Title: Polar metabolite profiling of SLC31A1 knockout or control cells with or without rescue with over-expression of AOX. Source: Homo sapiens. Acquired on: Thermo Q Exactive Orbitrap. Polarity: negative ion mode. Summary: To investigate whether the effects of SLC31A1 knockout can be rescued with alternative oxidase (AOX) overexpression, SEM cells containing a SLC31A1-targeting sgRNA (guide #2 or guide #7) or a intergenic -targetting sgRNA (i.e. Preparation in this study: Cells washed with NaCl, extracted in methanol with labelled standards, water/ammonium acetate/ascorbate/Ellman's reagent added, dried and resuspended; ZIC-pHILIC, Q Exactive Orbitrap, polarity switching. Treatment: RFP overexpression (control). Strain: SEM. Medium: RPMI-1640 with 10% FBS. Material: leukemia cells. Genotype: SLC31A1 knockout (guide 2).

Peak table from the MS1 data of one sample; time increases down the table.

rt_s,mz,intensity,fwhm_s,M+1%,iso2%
304,259.096,1.1e6,6,-,-
305,176.984,1.3e6,10,-,-
305,263.974,1.1e6,12,-,-
308,88.107,1.3e6,7,-,-
308,78.906,1.2e6,7,-,-
309,234.970,1.5e6,9,-,-
310,310.978,1.1e6,4,-,-
311,270.042,1.4e6,21,-,-
311,246.023,9.1e5,4,-,-
311,255.233,8.4e5,28,-,-
312,307.128,8.6e5,7,-,-
314,395.051,1.5e6,9,-,-
314,394.763,1.6e6,6,-,-
314,199.022,1.2e6,9,-,-
314,170.020,9.0e5,6,-,-
314,292.965,8.4e5,10,-,-
314,261.010,6.0e5,7,-,-
316,140.990,1.1e6,7,-,-
316,126.986,8.7e5,9,-,-
317,335.016,6.9e5,16,-,-
317,277.009,5.9e5,9,-,-
319,262.983,1.1e6,7,-,-
320,394.882,1.2e6,11,-,-
320,154.003,1.5e6,6,-,-
320,212.018,1.1e6,15,-,-
320,179.996,1.0e6,31,-,-
322,184.023,1.0e6,13,-,-
322,138.968,8.0e5,18,-,-
322,302.015,4.7e5,12,-,-
323,277.991,1.5e6,4,-,-
323,258.027,6.1e5,7,-,-
323,310.978,5.9e5,9,-,-
323,222.982,9.4e5,10,-,-
323,228.951,9.3e5,28,-,-
323,189.979,7.5e5,7,-,-
323,99.009,6.7e5,6,-,-
324,258.096,1.6e6,5,-,-
324,153.946,6.1e5,9,-,-
324,138.942,4.8e5,7,-,-
326,257.937,8.7e5,25,-,-
